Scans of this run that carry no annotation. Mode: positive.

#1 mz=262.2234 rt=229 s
```
74.0290 3
88.0457 24
118.0597 4
122.0557 3
200.1816 2
214.1987 100
215.2029 10
262.2234 29
```

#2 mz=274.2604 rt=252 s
```
70.0332 3
88.0461 8
102.0629 3
106.0592 8
212.2199 1
230.2316 3
256.2487 19
257.2522 2
274.2604 100
```

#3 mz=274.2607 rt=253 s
```
70.0328 2
71.0537 1
88.0464 10
91.0268 1
102.0630 4
106.0584 9
107.0618 1
212.2166 2
230.2308 3
256.2491 22
257.2529 3
274.2604 100
```

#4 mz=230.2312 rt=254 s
```
98.9562 4
148.0645 3
149.0600 6
212.2193 29
230.2311 100
```

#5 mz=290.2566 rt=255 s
```
88.0459 21
118.0598 7
122.0557 5
242.2324 100
243.2365 12
272.2452 5
290.2563 36
```

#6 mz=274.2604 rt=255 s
```
70.0319 3
88.0458 9
102.0628 6
106.0573 6
180.0786 2
203.0592 2
212.2202 3
230.2314 3
256.2470 11
257.2526 3
272.2369 2
274.2602 100
```

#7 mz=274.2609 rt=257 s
```
70.0335 4
79.0237 4
84.9279 3
86.0277 6
100.0480 14
102.0643 3
105.0415 7
106.0595 7
131.0596 7
145.0288 3
156.9590 3
164.9848 3
179.0895 4
212.2193 8
230.2351 4
235.1535 19
254.2336 89
255.2350 16
256.2459 13
272.2444 14
274.2600 100
```

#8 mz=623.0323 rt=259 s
```
289.9301 4
311.9370 4
331.9437 9
333.9395 4
351.9486 6
353.9453 4
373.9575 6
393.9633 18
413.9710 11
415.9670 12
455.9826 17
457.9781 5
475.9891 18
477.9862 33
540.0032 87
541.0076 7
558.0152 31
623.0323 100
```

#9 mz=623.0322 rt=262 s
```
269.9215 4
287.9346 4
290.9135 4
329.9473 4
331.9449 7
351.9510 10
393.9642 18
413.9683 16
415.9635 10
455.9848 16
457.9753 5
475.9891 22
477.9858 31
540.0042 84
541.0103 14
558.0143 28
623.0310 100
```

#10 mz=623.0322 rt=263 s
```
125.9671 4
269.9264 4
287.9357 4
289.9303 7
291.9252 4
331.9436 11
333.9387 5
351.9520 9
393.9634 21
413.9699 12
415.9668 11
455.9834 19
457.9792 6
475.9890 21
477.9838 32
540.0038 90
541.0073 10
558.0136 30
623.0316 100
```

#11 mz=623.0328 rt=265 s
```
289.9309 10
329.9480 4
331.9437 11
351.9532 7
353.9489 4
373.9570 5
393.9637 18
395.9586 4
413.9693 14
415.9674 14
455.9821 17
457.9821 5
475.9898 24
477.9861 34
478.9843 4
540.0051 91
541.0038 10
558.0151 31
623.0309 100
```

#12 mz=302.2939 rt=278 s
```
70.0321 3
88.0473 8
102.0624 7
106.0592 8
243.1207 2
284.2833 15
285.2896 3
302.2932 100
```

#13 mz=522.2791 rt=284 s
```
81.0388 3
88.0107 6
95.0574 5
98.9561 9
106.0218 6
109.0743 7
121.0759 3
123.0911 4
137.1077 3
154.9867 12
161.1120 2
163.1259 3
173.0007 14
184.0548 5
245.2113 3
263.2231 11
264.2261 3
319.2505 2
337.2635 100
338.2657 24
339.2688 6
350.2596 12
351.2612 4
```

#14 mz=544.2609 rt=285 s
```
120.9401 11
176.9724 8
181.0627 4
189.9680 5
194.9868 14
207.9809 35
255.0226 4
255.1038 5
319.1824 5
321.0078 5
337.1954 5
337.2627 29
338.2650 9
344.0607 4
377.2627 5
439.2212 17
440.2157 8
457.2265 100
458.2288 18
459.2344 5
526.2496 5
544.2618 22
```

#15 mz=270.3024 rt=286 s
```
102.1007 5
130.9754 1
136.0391 2
137.0722 1
186.2017 26
187.2061 3
211.0468 1
270.3016 100
```

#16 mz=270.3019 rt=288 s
```
84.0482 2
112.9647 2
136.0395 3
137.0386 2
140.9955 2
152.9635 2
167.0564 2
186.2019 35
187.2151 3
202.0842 2
270.3022 100
```

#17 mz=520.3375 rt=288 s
```
81.0388 4
86.0658 3
98.9572 6
104.0789 12
124.9754 8
151.1276 3
154.9885 3
162.0304 4
184.0537 100
185.0555 5
263.2243 3
308.9671 3
337.2661 13
338.2674 4
367.0005 4
518.3188 5
```

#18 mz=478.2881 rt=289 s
```
81.0386 2
93.0414 6
95.0567 12
97.0727 3
98.9566 5
107.0572 2
109.0737 3
121.0748 3
123.0913 5
124.9131 4
135.0919 2
149.1089 4
151.0889 3
154.9869 6
161.1078 2
172.9993 4
216.0462 3
263.2220 6
306.2697 19
307.2665 2
319.2577 2
337.2634 100
338.2666 30
339.2708 3
459.1792 7
```

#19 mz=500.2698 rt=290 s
```
81.0381 5
106.0231 3
120.9403 5
123.0569 3
140.0434 4
176.9743 4
194.9842 12
337.1966 4
337.2630 18
338.2679 4
355.2133 3
359.2400 3
439.2138 13
440.2228 6
457.2277 100
458.2319 17
459.2258 3
473.1934 3
500.2718 12
```

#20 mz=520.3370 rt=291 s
```
86.0667 3
104.0795 20
124.9737 8
184.0534 100
185.0572 6
258.0947 2
337.2634 4
502.3259 6
520.3367 20
```

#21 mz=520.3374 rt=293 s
```
86.0697 6
98.9566 2
99.0543 2
104.0793 32
124.9736 11
140.0443 3
184.0534 100
185.0562 8
186.0563 2
207.9812 2
245.2139 4
258.1005 3
263.2271 3
313.2605 3
329.1392 2
337.2648 8
338.2663 4
502.3258 3
503.3095 3
517.3165 2
520.3366 14
```

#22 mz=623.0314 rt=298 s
```
287.9328 4
289.9323 6
331.9445 9
351.9528 10
373.9582 4
393.9628 17
413.9696 9
415.9681 9
455.9822 17
457.9758 7
475.9894 19
477.9845 31
478.9879 4
540.0038 79
541.0068 10
558.0150 25
623.0313 100
```

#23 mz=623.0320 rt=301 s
```
289.9293 4
331.9424 9
351.9495 5
353.9475 4
393.9627 15
413.9687 12
415.9650 9
455.9811 16
475.9908 18
477.9860 32
540.0025 90
541.0082 10
558.0161 31
623.0331 100
```

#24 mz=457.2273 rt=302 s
```
95.0579 22
109.0753 11
120.9409 31
121.0746 6
123.0903 5
137.0750 5
140.0407 5
194.9820 10
264.2219 5
317.1671 5
337.2631 100
338.2672 14
339.2669 8
353.1888 4
377.2575 8
439.2117 5
457.2271 28
```

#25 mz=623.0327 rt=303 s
```
269.9229 5
289.9315 5
291.9264 4
331.9457 9
351.9480 6
393.9633 20
413.9704 10
415.9648 10
455.9810 14
457.9823 6
475.9901 17
477.9852 38
540.0024 90
541.0045 12
558.0138 30
623.0320 100
```

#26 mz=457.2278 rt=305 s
```
67.0215 3
79.0227 2
81.0395 6
95.0577 4
98.9559 3
109.0733 3
110.0778 1
120.9407 10
121.0759 2
123.0959 2
133.0771 4
135.0927 4
140.0423 2
154.9240 2
176.9722 7
194.9843 38
263.2207 2
319.2532 2
337.1922 2
337.2636 63
338.2685 14
359.2425 4
377.2561 9
378.2602 4
439.2154 15
440.2185 2
455.1895 2
457.2278 100
```

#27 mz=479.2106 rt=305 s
```
124.9113 29
142.9242 11
154.9875 3
198.9599 3
216.9667 5
339.2794 8
340.2834 4
461.1993 100
462.2019 34
463.2045 3
477.1939 4
479.2110 35
```

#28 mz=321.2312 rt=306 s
```
81.0399 3
95.0575 5
107.0583 5
109.0377 5
109.0723 2
119.0593 5
121.0732 2
123.0554 34
124.0591 4
135.0569 5
137.0726 3
149.0722 3
177.1050 3
179.1231 100
180.1259 13
193.1420 3
247.1538 3
265.1654 19
266.1693 4
303.2163 5
321.2317 22
```

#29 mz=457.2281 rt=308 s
```
120.9405 18
121.0774 6
140.0446 6
175.0171 4
175.1289 4
176.9696 6
194.9840 32
335.1831 8
337.2640 56
338.2725 10
339.2797 5
353.1982 6
359.2397 6
377.2558 21
378.2634 6
439.2206 12
440.2249 8
457.2269 100
```

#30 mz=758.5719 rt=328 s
```
163.9846 4
184.0540 100
185.0582 3
239.2226 2
263.2237 2
575.5057 25
576.5065 9
577.5179 6
578.5270 2
599.5032 12
600.5002 3
621.4897 6
758.5699 6
```

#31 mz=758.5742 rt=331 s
```
95.0551 3
107.0574 3
109.0772 2
124.9739 3
163.9876 5
184.0536 100
185.0553 9
337.2623 3
437.1931 3
502.3391 2
575.5003 22
576.5055 12
577.5224 5
599.5082 12
600.5115 3
601.4966 2
621.4880 4
622.4850 3
758.5702 8
```

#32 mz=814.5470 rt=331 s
```
140.0455 3
184.0524 22
248.8487 3
264.2580 3
282.2685 7
300.2805 8
437.1855 7
536.5032 4
554.5130 100
555.5148 56
556.5151 8
647.3754 3
811.3150 4
811.5363 3
812.3288 3
```

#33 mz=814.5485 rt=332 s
```
137.0352 3
140.0446 3
184.0550 21
185.0602 5
282.2658 10
300.2750 10
301.2803 3
438.1911 2
478.1982 3
536.5099 3
554.5114 100
555.5135 47
556.5222 9
575.5032 3
796.5264 3
812.6226 3
```

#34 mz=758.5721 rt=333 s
```
154.9866 3
163.9844 3
184.0535 100
185.0570 8
239.2220 2
263.2215 4
337.2628 4
350.2676 2
437.1910 2
575.5063 18
576.5001 6
577.5229 7
578.5219 2
599.4976 11
600.5020 5
719.4713 2
758.5725 6
```

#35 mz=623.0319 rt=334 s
```
289.9297 6
331.9456 13
333.9377 4
351.9506 8
393.9618 17
413.9716 17
415.9646 13
455.9819 18
457.9820 6
475.9907 20
477.9863 38
540.0023 89
541.0038 10
558.0143 31
623.0327 100
```

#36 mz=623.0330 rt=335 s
```
269.9244 4
289.9355 6
331.9453 10
351.9509 6
393.9629 21
394.9650 4
395.9590 5
413.9689 10
415.9651 10
455.9806 17
475.9888 16
477.9865 28
540.0026 82
541.0092 10
558.0153 24
623.0333 100
```

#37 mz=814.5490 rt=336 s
```
134.9830 2
184.0543 29
264.2585 4
282.2687 6
283.2691 4
300.2780 12
325.2074 2
437.1872 4
461.1957 3
536.5060 4
554.5136 100
555.5143 40
556.5184 9
```

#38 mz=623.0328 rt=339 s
```
289.9312 5
331.9417 8
333.9402 5
351.9515 7
393.9627 16
395.9598 5
413.9719 12
415.9675 11
455.9847 14
457.9817 6
475.9876 15
477.9857 33
540.0029 88
541.0067 10
558.0150 24
623.0333 100
```

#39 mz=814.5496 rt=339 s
```
107.0591 3
162.0315 2
176.0428 4
184.0531 28
185.0625 2
211.0784 2
264.2534 4
272.2452 3
282.2672 19
300.2804 7
353.1764 2
554.5125 100
555.5153 38
556.5284 11
599.5003 3
797.4758 2
811.6096 3
```

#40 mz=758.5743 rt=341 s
```
109.0723 4
120.9403 2
123.0914 2
135.0917 3
163.9853 4
184.0534 100
185.0564 9
263.2216 4
337.2652 2
575.5032 23
576.5030 9
577.5187 7
599.5024 22
600.5056 6
621.4913 4
758.5679 7
```

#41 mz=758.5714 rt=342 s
```
86.0673 3
95.0577 2
123.0917 2
124.9750 4
133.9964 2
163.9922 3
184.0532 100
185.0573 9
263.2240 4
337.2618 3
575.4996 17
576.5050 6
577.5176 6
599.5015 16
600.5012 3
719.4713 3
758.5735 8
```

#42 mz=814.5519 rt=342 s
```
109.0750 3
123.0323 4
134.9758 3
184.0548 57
254.2372 3
282.2675 7
300.2769 18
335.2569 3
471.1580 3
536.5004 5
554.5136 100
555.5177 52
556.5105 4
814.5430 3
```

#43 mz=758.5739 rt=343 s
```
95.0556 3
163.9870 3
184.0537 100
185.0558 8
263.2187 3
313.2623 2
337.2612 3
575.5009 30
576.5074 7
577.5134 6
578.5222 3
599.5045 16
600.5045 6
601.5117 3
621.4908 2
758.5695 8
```

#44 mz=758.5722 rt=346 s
```
95.0570 3
109.0767 3
123.0919 2
124.9724 2
163.9864 4
184.0539 100
185.0561 7
239.2284 2
263.2198 4
337.2615 4
575.5009 21
576.5055 5
577.5143 4
599.5025 19
600.5087 10
601.5224 3
621.4746 2
758.5703 5
```

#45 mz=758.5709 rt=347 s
```
81.0418 2
95.0573 2
137.1090 3
161.1103 2
184.0533 100
185.0561 4
245.2093 3
263.2232 4
575.5009 22
576.5082 8
577.5135 5
599.5026 21
600.5045 9
601.5139 2
758.5735 7
```

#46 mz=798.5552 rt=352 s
```
146.9609 2
184.0533 10
264.2513 2
282.2660 8
283.0056 4
283.2701 3
300.2761 17
301.2820 3
437.1883 3
473.1928 2
520.5106 4
538.5175 100
539.5222 40
540.5248 8
739.4990 3
763.4366 5
764.4298 3
```

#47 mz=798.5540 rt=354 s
```
184.0533 10
282.2653 4
283.0060 5
300.2779 18
301.2821 4
437.1952 2
473.1945 3
538.5175 100
539.5214 38
540.5242 11
763.4292 4
764.4379 3
```

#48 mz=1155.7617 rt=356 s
```
184.0569 1
575.4971 1
719.4623 1
1155.7609 100
```

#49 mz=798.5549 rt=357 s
```
184.0525 10
282.2652 6
300.2759 17
301.2794 3
520.5103 3
538.5178 100
539.5214 31
540.5220 7
763.4301 4
```

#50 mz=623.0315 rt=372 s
```
289.9318 5
291.9278 4
331.9456 12
351.9506 8
373.9610 4
393.9635 12
413.9684 10
415.9676 11
455.9837 16
457.9783 6
475.9883 18
477.9851 25
540.0051 71
541.0057 8
558.0136 24
623.0323 100
```

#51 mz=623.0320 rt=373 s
```
274.9203 3
289.9293 6
331.9445 7
333.9385 3
351.9520 7
393.9641 14
413.9702 10
415.9643 9
455.9850 15
457.9803 5
475.9907 15
477.9830 29
478.9855 4
540.0023 75
541.0048 10
558.0160 23
559.0173 4
623.0309 100
```

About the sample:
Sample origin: Cortinarius alboglobosus
MS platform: impact HD
Extract: methanol
Setting: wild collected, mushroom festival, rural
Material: mushroom fruiting body tissue
Title: Mount Pisgah Mushrooms 2019 Samples
Tags: Mushrooms, Mount Pisgah
